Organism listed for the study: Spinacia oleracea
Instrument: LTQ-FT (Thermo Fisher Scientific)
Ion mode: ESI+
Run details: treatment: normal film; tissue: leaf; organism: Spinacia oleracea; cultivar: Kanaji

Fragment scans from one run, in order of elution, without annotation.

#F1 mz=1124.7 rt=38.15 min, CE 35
863.6 30
864.6 33
898.5 22
949.5 28
994.6 74
995.5 81
1037.6 46
1038.6 66
1062.6 21
1065.6 807
1066.6 999
1067.6 63
1095.6 34
1096.6 32
1105.6 194
1106.6 303

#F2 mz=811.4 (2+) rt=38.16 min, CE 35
666.1 258
666.8 48
680.1 633
681.0 176
722.8 223
736.6 999
737.4 217
787.8 55
788.5 155
793.1 67
793.8 71
1065.3 90
1066.4 66
1164.5 186
1165.5 191
1166.6 64
1221.5 105
1222.5 100

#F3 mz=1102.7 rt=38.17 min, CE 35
339.2 68
485.2 208
486.3 200
487.2 50
504.1 78
607.3 79
608.3 124
632.4 46
647.2 191
648.3 262
665.2 723
666.3 999
893.4 75
989.6 49
1043.5 56
1044.3 177
1083.7 46
1084.5 348

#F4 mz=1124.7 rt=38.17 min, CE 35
863.4 27
864.5 36
994.5 44
995.5 79
1037.6 31
1038.6 56
1065.5 468
1066.5 999
1067.5 52
1096.6 35
1105.6 109
1106.6 260

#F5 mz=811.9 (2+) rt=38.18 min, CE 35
666.2 257
667.0 111
680.3 810
681.0 316
723.1 261
728.1 76
736.8 999
737.5 485
788.3 178
789.0 108
793.6 138
1065.4 63
1066.4 117
1164.7 138
1165.5 260
1166.5 87
1222.5 151
1223.5 89

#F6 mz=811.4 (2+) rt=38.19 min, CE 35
666.1 313
680.0 999
681.0 156
722.6 268
728.1 69
736.3 783
736.9 659
737.5 234
788.1 222
789.0 71
793.2 110
994.4 73
1065.4 137
1066.4 94
1164.5 263
1165.4 196
1221.5 154
1222.5 111

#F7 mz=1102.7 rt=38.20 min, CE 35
339.2 78
340.1 44
485.3 180
486.2 186
487.3 57
504.4 51
607.3 109
608.3 92
647.2 158
648.3 195
665.2 798
666.2 999
746.4 52
892.5 115
893.3 64
1044.5 208
1083.6 54
1084.6 339

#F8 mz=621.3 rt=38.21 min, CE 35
487.2 24
529.2 23
533.3 63
561.3 999
562.2 81
589.1 82
593.3 293
594.4 21

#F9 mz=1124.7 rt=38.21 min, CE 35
863.4 38
864.6 32
898.5 20
949.6 27
994.5 59
995.5 81
1037.6 39
1038.6 67
1065.5 602
1066.5 999
1067.6 60
1095.6 21
1096.5 22
1105.5 152
1106.6 257

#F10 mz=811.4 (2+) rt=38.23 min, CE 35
666.1 230
680.0 660
680.9 99
722.4 115
723.1 123
727.6 79
736.5 999
737.5 176
788.1 187
793.7 68
994.4 52
1065.4 114
1066.4 58
1164.5 206
1165.5 147
1166.4 48
1221.5 108
1222.5 78

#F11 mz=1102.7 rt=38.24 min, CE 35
339.2 106
485.3 203
486.2 247
504.2 77
514.3 73
607.3 117
608.4 84
647.2 348
648.2 212
665.3 999
666.2 746
891.6 60
892.5 103
893.3 51
1043.3 87
1044.4 197
1083.5 128
1084.6 322

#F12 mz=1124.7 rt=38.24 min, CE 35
863.4 26
864.4 37
899.5 22
949.5 24
994.5 63
995.6 94
1037.6 29
1038.6 53
1065.6 529
1066.6 999
1067.6 56
1096.6 29
1105.6 130
1106.6 273

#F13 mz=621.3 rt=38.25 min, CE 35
487.3 24
529.2 20
533.3 63
561.2 999
562.2 69
589.2 87
593.3 302
594.3 27

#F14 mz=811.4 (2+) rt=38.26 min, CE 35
308.2 36
665.8 130
666.5 160
679.8 304
680.6 498
722.7 186
728.0 59
736.6 999
737.4 185
788.1 148
793.6 91
994.4 47
1065.4 74
1066.5 71
1164.5 168
1165.5 174
1221.6 109
1222.5 87

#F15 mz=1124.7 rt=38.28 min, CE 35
863.5 23
864.4 32
949.7 23
994.5 28
995.5 84
1037.5 27
1038.6 65
1062.6 22
1065.6 386
1066.6 999
1067.5 65
1096.7 27
1105.8 98
1106.6 251

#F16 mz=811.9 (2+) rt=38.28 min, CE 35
666.2 205
667.0 153
680.2 719
681.0 444
723.0 301
728.6 63
736.7 999
737.4 629
788.6 236
793.7 116
1065.4 80
1066.4 99
1164.4 99
1165.5 274
1166.5 133
1221.5 49
1222.5 136
1223.5 74

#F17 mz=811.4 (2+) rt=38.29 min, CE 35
666.0 234
680.0 524
680.9 144
722.5 105
723.2 65
727.7 44
736.6 999
737.4 155
787.8 56
788.5 135
793.0 53
994.4 46
1065.4 81
1066.4 56
1164.5 178
1165.4 128
1221.4 78
1222.5 78

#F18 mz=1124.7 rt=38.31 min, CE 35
863.4 41
864.5 36
898.4 25
949.6 21
994.5 83
995.6 97
1037.6 61
1038.6 54
1065.6 999
1066.6 948
1067.6 49
1095.6 30
1096.6 33
1105.6 228
1106.6 250

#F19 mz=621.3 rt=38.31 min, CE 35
487.3 25
529.2 21
533.2 68
561.3 999
562.3 66
589.2 82
593.2 291
594.3 22

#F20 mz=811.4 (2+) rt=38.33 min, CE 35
666.1 206
680.1 685
681.0 114
722.6 213
727.7 60
736.6 999
737.4 142
787.8 89
788.5 93
793.1 76
794.0 41
994.4 51
1065.4 98
1066.5 67
1164.5 208
1165.5 127
1221.5 109
1222.4 95

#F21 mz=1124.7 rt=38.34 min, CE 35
863.5 27
864.5 33
994.5 44
995.5 91
1037.5 23
1038.6 74
1062.7 26
1065.6 537
1066.5 999
1067.6 50
1096.6 36
1105.6 122
1106.6 268
1107.6 21

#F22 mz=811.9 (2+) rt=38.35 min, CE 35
666.2 222
667.0 120
680.2 613
680.9 436
722.8 133
723.5 140
728.2 95
736.8 999
737.5 680
788.6 206
794.1 102
1066.5 105
1164.5 105
1165.5 257
1166.6 132
1221.5 63
1222.5 119
1223.6 65

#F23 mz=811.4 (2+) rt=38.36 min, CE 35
666.1 226
680.0 678
680.9 94
722.7 167
727.7 51
736.6 999
737.4 182
787.7 77
788.5 113
793.2 72
794.1 49
994.5 50
1065.3 83
1066.4 62
1164.5 185
1165.5 134
1221.5 96
1222.5 74

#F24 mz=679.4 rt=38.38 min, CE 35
220.7 199
240.2 148
248.5 192
293.3 320
379.4 999
396.4 271
440.6 241
509.2 347
516.6 912
517.2 238
533.4 389
541.5 960
587.1 324
604.1 441
619.4 332
635.5 556
661.2 595
662.0 579

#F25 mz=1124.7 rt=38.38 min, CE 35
863.4 20
864.5 28
994.5 40
995.5 75
1037.6 30
1038.6 67
1065.5 450
1066.5 999
1067.5 54
1096.6 33
1105.6 106
1106.6 257

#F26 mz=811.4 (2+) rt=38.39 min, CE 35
666.1 249
667.1 50
679.8 424
680.5 447
722.7 161
736.6 999
737.4 234
787.8 77
788.5 137
793.3 49
794.0 55
994.4 51
1065.4 88
1066.4 62
1164.6 182
1165.6 159
1221.6 106
1222.6 91

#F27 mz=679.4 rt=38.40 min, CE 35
209.0 325
240.1 145
323.7 227
379.5 227
394.1 242
448.4 254
491.9 186
508.2 302
538.9 282
545.6 736
581.8 159
584.2 397
588.2 192
619.4 472
634.3 999
661.3 187
662.2 831

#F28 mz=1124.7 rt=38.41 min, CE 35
864.5 31
994.5 37
995.5 82
1037.8 25
1038.6 64
1062.6 22
1065.6 380
1066.6 999
1067.6 57
1096.7 32
1105.7 98
1106.6 237

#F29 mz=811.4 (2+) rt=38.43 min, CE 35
665.8 97
666.5 129
680.0 680
680.9 122
722.7 219
723.5 46
727.6 39
736.6 999
737.5 196
788.1 175
793.7 80
994.4 49
1065.4 76
1066.5 66
1164.4 177
1165.4 177
1221.5 107
1222.6 63

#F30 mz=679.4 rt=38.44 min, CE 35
285.2 300
381.9 999
396.4 348
459.4 412
509.4 301
543.7 683
561.3 462
581.6 234
601.4 730
621.2 330
622.2 430
624.0 357
636.3 265
650.9 390
652.3 281
661.2 457
663.7 266
665.9 843

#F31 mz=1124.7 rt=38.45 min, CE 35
863.5 25
864.5 33
994.7 57
995.6 92
1037.6 39
1038.6 62
1065.6 567
1066.5 999
1067.6 51
1096.7 28
1105.6 119
1106.6 270

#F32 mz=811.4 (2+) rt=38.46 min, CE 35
665.8 116
666.5 126
679.8 385
680.5 439
722.6 200
727.6 66
736.5 999
737.3 159
788.0 180
793.3 100
994.4 50
1065.5 91
1066.4 69
1164.4 199
1165.5 141
1166.6 43
1221.4 104
1222.5 86

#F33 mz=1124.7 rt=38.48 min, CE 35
863.4 29
864.4 40
949.6 31
994.5 60
995.5 101
1037.7 37
1038.6 69
1065.7 713
1066.6 999
1067.7 59
1096.6 32
1105.7 150
1106.6 265

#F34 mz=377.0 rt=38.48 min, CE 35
308.0 611
309.0 999

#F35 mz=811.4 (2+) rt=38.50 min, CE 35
665.8 105
666.5 143
680.1 700
681.0 158
722.6 186
727.7 83
736.5 999
737.4 262
788.1 130
793.2 86
994.4 51
1065.4 63
1066.5 77
1164.5 211
1165.5 180
1166.6 53
1221.5 94
1222.5 93

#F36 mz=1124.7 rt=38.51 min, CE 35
863.4 39
864.5 33
948.5 22
949.6 26
994.6 72
995.6 82
1037.6 42
1038.5 62
1065.6 854
1066.6 999
1067.5 53
1095.6 27
1096.6 38
1105.6 172
1106.6 263

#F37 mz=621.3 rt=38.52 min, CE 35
487.2 24
533.3 69
561.3 999
562.3 82
589.2 86
593.3 299
594.3 26

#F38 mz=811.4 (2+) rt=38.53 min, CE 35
666.1 209
680.1 689
681.0 120
722.7 128
736.6 999
737.5 189
788.1 123
788.9 42
793.5 92
994.4 47
995.4 42
1065.4 88
1066.4 59
1164.4 177
1165.5 173
1166.5 51
1221.5 93
1222.5 89

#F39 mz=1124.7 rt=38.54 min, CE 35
863.5 23
864.5 36
899.5 21
949.6 26
994.5 45
995.5 83
1037.6 24
1038.5 70
1062.6 22
1065.7 481
1066.6 999
1067.5 75
1096.6 38
1105.6 80
1106.6 310
1107.6 21

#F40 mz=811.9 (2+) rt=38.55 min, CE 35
666.2 122
666.9 104
679.7 87
680.5 608
681.5 69
722.8 147
723.6 87
728.0 54
736.9 999
737.8 88
788.5 143
793.6 52
794.3 48
1066.4 57
1164.5 80
1165.5 180
1166.5 90
1222.5 91

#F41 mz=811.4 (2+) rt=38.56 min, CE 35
666.1 207
667.0 62
680.1 652
680.9 158
722.3 57
723.0 168
727.7 59
736.6 999
737.4 264
788.5 150
793.2 90
794.1 54
1065.3 91
1066.4 81
1164.4 195
1165.5 175
1221.5 119
1222.5 108

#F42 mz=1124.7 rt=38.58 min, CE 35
863.4 26
864.5 34
899.6 20
949.5 23
994.6 46
995.5 76
1038.6 69
1065.6 368
1066.6 999
1067.6 49
1096.6 40
1105.6 77
1106.6 259

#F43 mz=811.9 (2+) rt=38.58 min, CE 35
666.2 237
667.0 164
680.2 667
681.0 454
722.8 214
723.5 140
736.7 999
737.4 677
738.0 123
788.5 300
794.1 118
1066.4 117
1067.4 71
1164.5 136
1165.5 264
1166.5 155
1222.6 150
1223.5 90

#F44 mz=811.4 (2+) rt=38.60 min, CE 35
666.0 221
680.0 658
680.9 123
722.6 166
728.1 46
736.5 999
737.5 149
788.0 189
793.2 63
793.9 53
994.5 53
1065.4 108
1066.4 60
1164.5 185
1165.5 165
1166.5 53
1221.6 96
1222.5 67

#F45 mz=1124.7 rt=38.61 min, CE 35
863.4 41
864.6 31
898.5 27
899.6 23
949.6 25
994.5 81
995.5 75
1037.6 52
1038.5 69
1062.7 23
1065.6 932
1066.6 999
1067.7 49
1095.6 27
1096.7 32
1105.6 205
1106.6 271

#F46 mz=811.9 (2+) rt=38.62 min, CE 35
666.6 291
680.2 710
681.0 504
722.8 211
723.5 163
728.5 70
736.7 999
737.5 783
788.6 283
793.6 116
794.5 71
1066.4 135
1164.5 121
1165.4 252
1166.5 149
1221.7 62
1222.6 148
1223.5 94

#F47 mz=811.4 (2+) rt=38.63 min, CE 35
666.1 214
679.8 362
680.5 386
722.5 188
723.4 40
727.7 48
736.6 999
737.5 156
788.1 171
788.9 43
793.2 65
994.4 57
1065.4 89
1066.5 58
1164.5 201
1165.5 134
1221.5 92
1222.5 89

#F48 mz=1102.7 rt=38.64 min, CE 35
339.2 70
485.2 220
486.2 170
487.3 54
514.2 49
607.2 124
608.3 92
647.2 299
648.3 231
665.2 999
666.2 849
892.5 79
893.3 54
989.4 68
1043.6 107
1044.4 210
1083.9 140
1084.6 259

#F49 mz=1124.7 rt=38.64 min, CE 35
863.5 25
864.5 42
949.6 24
994.5 38
995.5 80
1037.5 23
1038.6 53
1065.6 365
1066.6 999
1067.6 52
1096.5 33
1105.7 107
1106.6 235

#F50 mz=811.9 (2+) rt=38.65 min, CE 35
665.7 66
666.5 252
680.2 686
681.0 367
723.0 261
728.1 79
736.8 999
737.4 515
788.2 139
789.0 130
793.6 119
995.4 56
1066.4 94
1164.7 140
1165.5 235
1166.5 104
1222.5 118
1223.5 69

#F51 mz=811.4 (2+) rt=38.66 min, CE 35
665.8 130
666.5 159
680.1 646
681.0 121
722.4 82
723.1 134
728.1 53
736.6 999
737.4 168
788.0 161
793.0 76
994.4 52
1065.4 88
1066.4 61
1164.5 202
1165.5 116
1221.5 109
1222.6 70

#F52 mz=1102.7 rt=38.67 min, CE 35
339.2 77
485.3 192
486.2 215
504.1 79
536.2 75
607.3 82
608.2 141
647.2 258
648.3 322
665.2 909
666.2 999
745.3 61
892.3 73
893.3 61
1043.6 82
1044.3 169
1083.5 109
1084.6 343

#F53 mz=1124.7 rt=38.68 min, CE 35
863.4 41
864.4 36
898.5 21
899.5 21
994.6 85
995.6 84
1037.6 55
1038.5 67
1062.7 21
1065.6 977
1066.6 999
1067.6 56
1095.6 32
1096.6 36
1105.6 237
1106.6 259

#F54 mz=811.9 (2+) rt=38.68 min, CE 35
666.2 165
667.0 108
680.3 495
681.0 250
722.8 130
723.6 72
728.2 59
737.0 999
737.9 86
788.4 125
789.0 84
794.0 74
1066.4 82
1164.6 88
1165.5 187
1166.5 67
1222.5 94
1223.5 44

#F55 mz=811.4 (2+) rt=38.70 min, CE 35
666.0 226
667.0 53
680.0 745
681.0 135
722.6 198
727.6 51
736.5 999
737.4 181
787.8 82
788.6 92
794.0 55
994.4 50
1065.5 83
1066.4 64
1164.5 211
1165.5 165
1221.5 109
1222.5 75

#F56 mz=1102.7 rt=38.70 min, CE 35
339.2 67
372.4 63
485.2 234
486.2 267
487.2 83
607.2 114
608.3 101
647.2 230
648.3 294
665.2 873
666.3 999
874.2 75
893.4 91
989.3 67
1044.0 248
1044.7 78
1083.9 103
1084.6 395

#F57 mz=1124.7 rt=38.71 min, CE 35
863.4 22
864.5 38
994.4 31
995.6 95
1037.7 31
1038.6 60
1062.7 22
1065.7 382
1066.6 999
1067.5 62
1096.6 29
1105.8 82
1106.6 253

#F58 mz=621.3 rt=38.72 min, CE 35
487.2 21
529.2 21
533.2 68
561.3 999
562.4 76
589.1 84
593.3 291
594.3 27

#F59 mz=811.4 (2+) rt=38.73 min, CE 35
666.1 221
680.1 642
680.9 148
722.6 208
727.7 50
736.6 999
737.4 151
787.8 51
788.5 99
793.1 62
794.0 51
994.4 51
1065.4 71
1066.4 75
1164.5 183
1165.5 179
1221.5 100
1222.4 105

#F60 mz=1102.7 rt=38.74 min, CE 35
339.2 127
485.2 228
486.2 184
504.2 69
535.9 50
607.2 115
608.2 61
647.2 219
648.2 335
665.2 977
666.3 999
875.4 50
892.4 83
893.3 73
1043.3 65
1044.4 249
1083.7 95
1084.5 397
